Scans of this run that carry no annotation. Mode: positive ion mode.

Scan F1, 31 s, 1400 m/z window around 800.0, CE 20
819.981 : 1.00

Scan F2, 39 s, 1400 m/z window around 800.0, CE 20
182.978 : 1.00

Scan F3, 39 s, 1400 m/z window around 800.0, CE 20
126.000 : 0.58
182.979 : 1.00
224.009 : 0.63

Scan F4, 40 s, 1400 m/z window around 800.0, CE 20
110.020 : 0.60
182.977 : 1.00
184.974 : 0.47
198.955 : 0.47
224.001 : 0.29
224.009 : 0.33

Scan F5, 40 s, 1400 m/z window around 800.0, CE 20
110.020 : 0.52
182.979 : 1.00
198.959 : 0.36
224.003 : 0.23
224.017 : 0.22

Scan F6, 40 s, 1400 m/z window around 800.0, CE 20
110.020 : 0.34
182.978 : 1.00
183.981 : 0.31
184.977 : 0.47
198.961 : 0.38
224.006 : 0.57
226.010 : 0.14

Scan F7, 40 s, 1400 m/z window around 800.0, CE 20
110.021 : 0.22
182.978 : 1.00
183.981 : 0.17
184.974 : 0.41
198.962 : 0.41
224.011 : 0.35

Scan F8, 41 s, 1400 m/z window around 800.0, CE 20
110.020 : 0.40
182.978 : 1.00
183.979 : 0.27
184.977 : 0.32
198.956 : 0.39
199.958 : 0.13
224.010 : 0.43
225.012 : 0.14
226.007 : 0.21

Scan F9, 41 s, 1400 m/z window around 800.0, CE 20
110.020 : 0.24
182.978 : 1.00
183.982 : 0.23
184.978 : 0.20
198.957 : 0.45
200.992 : 0.08
224.008 : 0.34
225.006 : 0.08
225.015 : 0.08
226.000 : 0.08
226.009 : 0.15

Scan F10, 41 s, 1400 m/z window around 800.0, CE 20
110.019 : 0.18
182.982 : 1.00
183.982 : 0.24
184.977 : 0.30
198.958 : 0.36
200.956 : 0.12
214.937 : 0.10
224.010 : 0.44
225.014 : 0.11
226.010 : 0.10

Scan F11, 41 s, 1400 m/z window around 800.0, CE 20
110.021 : 0.18
182.978 : 1.00
183.980 : 0.22
184.978 : 0.20
198.957 : 0.39
200.989 : 0.13
214.932 : 0.13
214.941 : 0.13
224.005 : 0.19
224.016 : 0.31
225.011 : 0.09
226.009 : 0.10

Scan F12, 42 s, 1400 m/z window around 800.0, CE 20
110.018 : 0.24
125.998 : 0.20
182.979 : 1.00
183.974 : 0.17
183.981 : 0.19
184.976 : 0.26
198.958 : 0.54
199.959 : 0.17
200.954 : 0.15
214.930 : 0.14
214.940 : 0.21
224.009 : 0.30
225.008 : 0.13
225.020 : 0.07
226.012 : 0.22

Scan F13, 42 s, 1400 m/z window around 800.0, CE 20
110.018 : 0.28
126.001 : 0.17
182.980 : 1.00
183.979 : 0.37
184.978 : 0.31
198.955 : 0.78
199.957 : 0.17
200.953 : 0.16
214.938 : 0.34
224.008 : 0.37
226.007 : 0.14

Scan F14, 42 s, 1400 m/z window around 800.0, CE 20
110.019 : 0.29
125.996 : 0.33
182.978 : 1.00
183.977 : 0.49
184.977 : 0.47
198.957 : 0.90
199.961 : 0.23
200.954 : 0.23
214.939 : 0.39
224.008 : 0.36
225.011 : 0.23
226.005 : 0.17
239.984 : 0.18
239.993 : 0.15

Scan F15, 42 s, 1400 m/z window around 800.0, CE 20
110.020 : 0.33
182.977 : 1.00
183.979 : 0.31
184.979 : 0.21
198.957 : 0.93
199.958 : 0.18
199.966 : 0.18
200.954 : 0.20
214.936 : 0.56
216.975 : 0.13
224.012 : 0.41
226.011 : 0.18
239.988 : 0.12

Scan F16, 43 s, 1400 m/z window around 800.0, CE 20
182.980 : 0.72
183.982 : 0.27
184.976 : 0.31
198.958 : 1.00
199.958 : 0.12
214.937 : 0.41
224.013 : 0.30
225.012 : 0.15

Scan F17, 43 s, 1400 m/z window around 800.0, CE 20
110.020 : 0.16
182.978 : 1.00
183.975 : 0.20
183.983 : 0.22
184.977 : 0.34
198.960 : 0.62
199.954 : 0.11
199.960 : 0.14
200.958 : 0.14
214.935 : 0.39
224.010 : 0.24
226.014 : 0.11
239.982 : 0.10
239.995 : 0.12

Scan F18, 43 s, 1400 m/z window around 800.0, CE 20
110.022 : 0.17
125.996 : 0.26
182.980 : 0.81
183.983 : 0.19
184.973 : 0.25
184.980 : 0.28
198.958 : 1.00
199.963 : 0.18
199.974 : 0.09
214.931 : 0.34
214.941 : 0.35
214.951 : 0.20
224.011 : 0.35
225.009 : 0.07
225.016 : 0.15
239.984 : 0.12
239.991 : 0.16

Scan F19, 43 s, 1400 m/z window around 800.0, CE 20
125.999 : 0.39
182.978 : 0.64
183.979 : 0.24
184.977 : 0.29
198.958 : 1.00
199.959 : 0.21
200.955 : 0.19
214.922 : 0.11
214.940 : 0.34
214.951 : 0.10
224.004 : 0.30
224.015 : 0.29
239.988 : 0.21
571.989 : 0.11

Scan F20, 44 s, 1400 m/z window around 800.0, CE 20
110.020 : 0.23
125.999 : 0.29
182.980 : 0.75
183.979 : 0.31
184.975 : 0.22
198.959 : 1.00
199.955 : 0.20
200.953 : 0.23
214.936 : 0.67
224.009 : 0.31
226.010 : 0.15

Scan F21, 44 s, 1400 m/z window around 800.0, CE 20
110.018 : 0.51
125.998 : 0.27
182.978 : 1.00
183.975 : 0.23
184.977 : 0.38
198.959 : 0.85
199.954 : 0.17
199.960 : 0.19
214.934 : 0.42
224.014 : 0.28
225.007 : 0.20
229.914 : 0.27
239.987 : 0.19

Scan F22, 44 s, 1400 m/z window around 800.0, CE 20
126.000 : 0.46
182.977 : 0.88
184.977 : 0.37
198.959 : 1.00
214.937 : 0.66
224.009 : 0.29

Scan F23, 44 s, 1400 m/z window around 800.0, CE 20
125.996 : 0.63
182.977 : 0.76
198.960 : 1.00
214.936 : 0.62
224.014 : 0.53

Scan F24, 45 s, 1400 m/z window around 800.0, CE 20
182.979 : 0.92
198.956 : 1.00
198.966 : 0.79
214.939 : 0.67

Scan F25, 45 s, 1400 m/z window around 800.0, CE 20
122.935 : 1.00
320.880 : 0.37
320.900 : 0.40

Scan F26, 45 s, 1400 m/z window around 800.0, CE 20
122.937 : 1.00
320.889 : 0.20
320.921 : 0.05

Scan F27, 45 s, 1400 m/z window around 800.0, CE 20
122.935 : 1.00
124.936 : 0.14
190.930 : 0.14
206.903 : 0.13
274.895 : 0.12
274.907 : 0.10
290.850 : 0.08
290.876 : 0.11
320.892 : 0.10
322.878 : 0.07
322.896 : 0.06
336.874 : 0.07

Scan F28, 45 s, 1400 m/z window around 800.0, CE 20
122.937 : 1.00
124.932 : 0.12
190.928 : 0.10
206.901 : 0.14
206.907 : 0.15
274.898 : 0.16
290.859 : 0.06
290.873 : 0.10
320.896 : 0.04
320.904 : 0.05

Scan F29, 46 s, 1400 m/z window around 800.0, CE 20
122.935 : 1.00
124.936 : 0.09
190.925 : 0.10
206.895 : 0.07
206.905 : 0.11
274.872 : 0.03
274.895 : 0.20
290.866 : 0.10
290.896 : 0.03
320.883 : 0.03
320.900 : 0.04

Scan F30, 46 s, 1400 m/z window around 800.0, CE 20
122.935 : 1.00
124.934 : 0.08
190.927 : 0.12
190.934 : 0.12
206.904 : 0.17
258.922 : 0.02
258.934 : 0.07
274.872 : 0.04
274.895 : 0.18
290.868 : 0.14

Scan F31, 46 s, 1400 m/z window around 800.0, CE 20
122.935 : 1.00
124.930 : 0.07
124.936 : 0.10
190.927 : 0.12
206.907 : 0.25
208.902 : 0.07
258.918 : 0.06
274.895 : 0.17
290.869 : 0.20

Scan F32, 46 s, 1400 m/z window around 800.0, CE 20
106.961 : 0.06
122.935 : 1.00
124.934 : 0.12
190.928 : 0.11
206.904 : 0.20
208.903 : 0.06
258.909 : 0.03
258.919 : 0.08
274.891 : 0.13
274.906 : 0.08
290.866 : 0.11
290.882 : 0.08
292.859 : 0.04
292.884 : 0.02

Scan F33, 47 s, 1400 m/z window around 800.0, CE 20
106.962 : 0.10
122.935 : 1.00
124.931 : 0.12
190.929 : 0.13
190.939 : 0.07
206.905 : 0.26
208.901 : 0.07
208.910 : 0.08
212.861 : 0.06
258.922 : 0.08
274.895 : 0.15
290.870 : 0.09
292.869 : 0.05

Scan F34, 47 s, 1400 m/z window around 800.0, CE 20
122.937 : 1.00
124.932 : 0.12
190.929 : 0.09
206.904 : 0.26
258.916 : 0.06
274.896 : 0.12
276.893 : 0.05
290.870 : 0.16
292.855 : 0.03
292.873 : 0.05
358.858 : 0.02
358.874 : 0.02
426.855 : 0.04

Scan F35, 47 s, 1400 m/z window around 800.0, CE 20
122.936 : 1.00
124.934 : 0.15
190.928 : 0.12
206.904 : 0.28
258.909 : 0.02
258.922 : 0.09
274.895 : 0.21
276.894 : 0.06
290.863 : 0.10
290.876 : 0.09
292.860 : 0.04

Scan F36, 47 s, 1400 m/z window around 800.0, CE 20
122.935 : 1.00
124.934 : 0.15
190.926 : 0.11
206.901 : 0.20
206.914 : 0.07
208.901 : 0.05
258.925 : 0.05
274.893 : 0.20
276.889 : 0.03
276.898 : 0.03
290.873 : 0.15
292.866 : 0.04
292.886 : 0.02
342.876 : 0.03
342.887 : 0.03
358.859 : 0.02
426.847 : 0.03
426.871 : 0.03

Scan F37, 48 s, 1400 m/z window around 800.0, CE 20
122.936 : 1.00
124.932 : 0.13
190.927 : 0.08
206.903 : 0.20
208.896 : 0.04
208.904 : 0.05
258.918 : 0.04
258.929 : 0.03
274.897 : 0.12
276.895 : 0.05
276.905 : 0.03
290.872 : 0.13
292.873 : 0.05
358.870 : 0.05

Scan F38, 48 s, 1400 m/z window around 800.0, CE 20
122.935 : 1.00
124.936 : 0.10
175.133 : 0.06
190.928 : 0.09
206.884 : 0.03
206.903 : 0.22
208.899 : 0.05
258.921 : 0.04
274.893 : 0.17
276.893 : 0.04
276.906 : 0.03
290.870 : 0.18
292.873 : 0.06
358.862 : 0.02
358.878 : 0.03
442.827 : 0.04

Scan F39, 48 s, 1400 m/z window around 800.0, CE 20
122.935 : 1.00
124.935 : 0.13
175.135 : 0.19
190.925 : 0.07
190.933 : 0.08
206.903 : 0.33
208.905 : 0.08
212.867 : 0.08
235.069 : 0.11
235.080 : 0.09
251.051 : 0.16
258.926 : 0.05
274.897 : 0.11
290.867 : 0.15
290.889 : 0.11
292.871 : 0.06

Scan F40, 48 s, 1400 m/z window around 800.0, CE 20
122.935 : 1.00
124.935 : 0.14
175.118 : 0.03
175.134 : 0.23
190.933 : 0.09
206.895 : 0.11
206.904 : 0.19
212.875 : 0.09
213.096 : 0.09
235.076 : 0.19
251.051 : 0.37
274.898 : 0.10
290.870 : 0.10
290.880 : 0.15

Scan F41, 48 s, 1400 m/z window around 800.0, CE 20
122.935 : 1.00
175.119 : 0.25
175.133 : 0.96
206.900 : 0.32
206.912 : 0.12
212.868 : 0.26
213.096 : 0.39
235.078 : 0.36
251.026 : 0.16
251.053 : 0.58
253.053 : 0.15
274.895 : 0.13
274.906 : 0.14
290.864 : 0.09
290.878 : 0.10
403.017 : 0.05
403.035 : 0.07

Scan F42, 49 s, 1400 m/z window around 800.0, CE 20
122.937 : 0.16
175.133 : 1.00
212.866 : 0.14
213.092 : 0.32
213.104 : 0.20
235.071 : 0.30
251.051 : 0.34

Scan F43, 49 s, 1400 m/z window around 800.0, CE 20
116.080 : 0.16
175.133 : 1.00
176.135 : 0.09
189.176 : 0.06
189.181 : 0.09
197.118 : 0.14
212.866 : 0.07
213.092 : 0.27
235.063 : 0.05
235.070 : 0.07
235.083 : 0.09
251.050 : 0.09

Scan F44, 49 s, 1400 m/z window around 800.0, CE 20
116.082 : 0.14
175.135 : 1.00
176.134 : 0.06
176.144 : 0.11
189.181 : 0.07
213.094 : 0.14

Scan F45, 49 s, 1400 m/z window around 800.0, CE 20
116.071 : 0.08
116.079 : 0.15
175.135 : 1.00
176.134 : 0.10
176.141 : 0.09
213.090 : 0.10
213.101 : 0.16
1088.733 : 0.09

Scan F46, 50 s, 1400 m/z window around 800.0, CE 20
175.134 : 1.00
213.092 : 0.17

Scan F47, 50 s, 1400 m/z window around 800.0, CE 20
174.911 : 0.19
175.134 : 1.00
213.094 : 0.17

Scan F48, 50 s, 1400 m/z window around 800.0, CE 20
175.136 : 1.00

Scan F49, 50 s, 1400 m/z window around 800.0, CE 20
147.088 : 0.51
175.134 : 1.00

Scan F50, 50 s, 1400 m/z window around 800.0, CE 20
147.090 : 1.00
175.135 : 0.70

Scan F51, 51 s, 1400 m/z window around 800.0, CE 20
147.084 : 0.77
147.091 : 0.94
175.137 : 1.00

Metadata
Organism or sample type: Centella asiatica
Mass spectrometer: Waters Synapt-XS
Sample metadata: treatment: white fluorescent light; method: HSS T3 C18 reversed phase, positive ESI, Synapt XS; material: callus; callus colour: white; extract: methanol; chromatography: Reversed phase; ACQUITY UPLC HSS T3 (150 x 2.1mm,1.8um)
Study: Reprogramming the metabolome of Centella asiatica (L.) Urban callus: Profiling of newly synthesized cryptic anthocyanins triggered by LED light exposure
